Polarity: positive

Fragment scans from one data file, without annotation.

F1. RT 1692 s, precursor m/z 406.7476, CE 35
mass  Relative intensity
335.1663  999
336.1694  188
334.1703  156
329.1768  127
376.1931  76
311.1663  41

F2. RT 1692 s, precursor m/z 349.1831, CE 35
mass  Relative intensity
349.1830  999
325.8705  294
331.1534  270
281.9040  230
305.1565  182
309.1506  109
326.8798  109
261.1323  85
308.1425  82
328.1902  79
340.2088  77
327.1612  75
331.1348  71
280.8894  59
171.1189  51
217.1058  50
155.0692  45
331.2622  34

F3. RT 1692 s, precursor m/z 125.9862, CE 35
mass  Relative intensity
84.9597  999
125.9863  380
102.9703  51

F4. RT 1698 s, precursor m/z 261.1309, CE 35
mass  Relative intensity
237.9081  999
219.8974  314
238.9457  148
243.1007  142
255.9187  132
234.0137  42
217.1046  41

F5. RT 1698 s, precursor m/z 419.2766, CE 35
mass  Relative intensity
293.1351  999
350.8917  254
399.7678  145
419.2803  109
333.1668  106
398.7614  102
399.2629  92
171.0616  85
294.1386  84
265.2524  77
155.0665  64
403.2327  43
288.9214  40

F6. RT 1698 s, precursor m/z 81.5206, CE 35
mass  Relative intensity
79.0179  999
70.0126  249
56.9648  224

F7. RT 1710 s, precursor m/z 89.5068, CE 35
mass  Relative intensity
72.0807  999
87.0038  140
72.9369  58

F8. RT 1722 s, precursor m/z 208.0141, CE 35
mass  Relative intensity
208.0140  999
190.0034  251
185.9873  56
184.0019  35
165.9908  27
184.9064  26
184.9530  18
185.9611  17
167.9633  17
186.0082  14
184.9687  12
184.9908  11
166.8986  10
148.9768  10

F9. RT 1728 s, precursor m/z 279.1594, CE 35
mass  Relative intensity
260.8864  999
255.8822  867
276.8965  811
149.0231  700
167.0337  599
260.9239  200
274.8515  193
237.9087  166
261.2212  154
205.0858  152
256.8410  145
237.8728  139
273.8842  110
233.0695  105
238.9465  104
256.9074  93
243.2106  81
261.8884  76

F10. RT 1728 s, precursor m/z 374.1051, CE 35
mass  Relative intensity
330.1148  999
333.1508  152
331.1179  134
334.1580  112
332.1153  70
351.1614  53

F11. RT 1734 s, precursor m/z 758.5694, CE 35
mass  Relative intensity
299.0593  999
503.1058  560
429.0866  408
359.0261  346
415.0347  262
281.0486  226
504.1066  195
300.0599  170
355.0670  164
266.9965  161
283.0281  129
430.0871  124
344.9740  103
496.3379  89
360.0266  75
416.0351  68
324.9847  65
341.0159  63

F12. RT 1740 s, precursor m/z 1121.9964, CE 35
mass  Relative intensity
989.9774  999
889.9836  335
877.9637  279
777.9705  143
990.9801  90
878.9564  60
765.9516  50
1121.9979  42

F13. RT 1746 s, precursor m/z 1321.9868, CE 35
mass  Relative intensity
1189.9646  999
1089.9706  667
989.9780  313
977.9572  293
1077.9510  237
877.9647  207
1190.9679  84
865.9430  68
765.9509  63

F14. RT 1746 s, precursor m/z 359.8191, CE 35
mass  Relative intensity
336.8023  999
318.7917  974
354.8131  117
359.8175  97
337.8041  91
332.8988  85
335.9465  71
248.9001  69
319.7939  69
232.9276  57
214.9173  53
330.8807  42

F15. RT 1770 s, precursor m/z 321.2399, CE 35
mass  Relative intensity
293.8992  999
303.2321  660
302.8195  299
231.0550  218
302.2181  193
292.8989  161
297.8687  146
277.9041  107
285.2212  103
302.8887  99
304.2343  95
303.3046  79
299.1303  63
275.8889  61
105.0010  60
279.8581  58
295.9145  52
298.8933  47

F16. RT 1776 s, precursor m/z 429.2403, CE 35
mass  Relative intensity
359.0282  999
369.3513  516
165.0909  418
360.0285  265
318.9219  232
370.3546  204
334.1588  186
341.0178  168
317.1357  128
411.3616  113
301.1408  95
205.1221  82
310.1585  81
337.1807  79
282.9048  75
401.3413  67
337.2054  62
163.1115  62

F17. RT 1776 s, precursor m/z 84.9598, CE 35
mass  Relative intensity
84.9597  999

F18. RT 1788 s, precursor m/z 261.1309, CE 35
mass  Relative intensity
237.9082  999
243.2106  423
219.8975  373
243.9663  291
135.0024  233
243.9216  150
243.1008  140
238.9453  130
238.8712  129
243.1739  129
149.1318  110
255.9190  108
215.8911  105
163.1476  102
233.1648  97
205.1220  93
201.8642  90
135.1162  88

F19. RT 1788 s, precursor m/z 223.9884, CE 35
mass  Relative intensity
200.9723  999
182.9617  295
201.9716  73
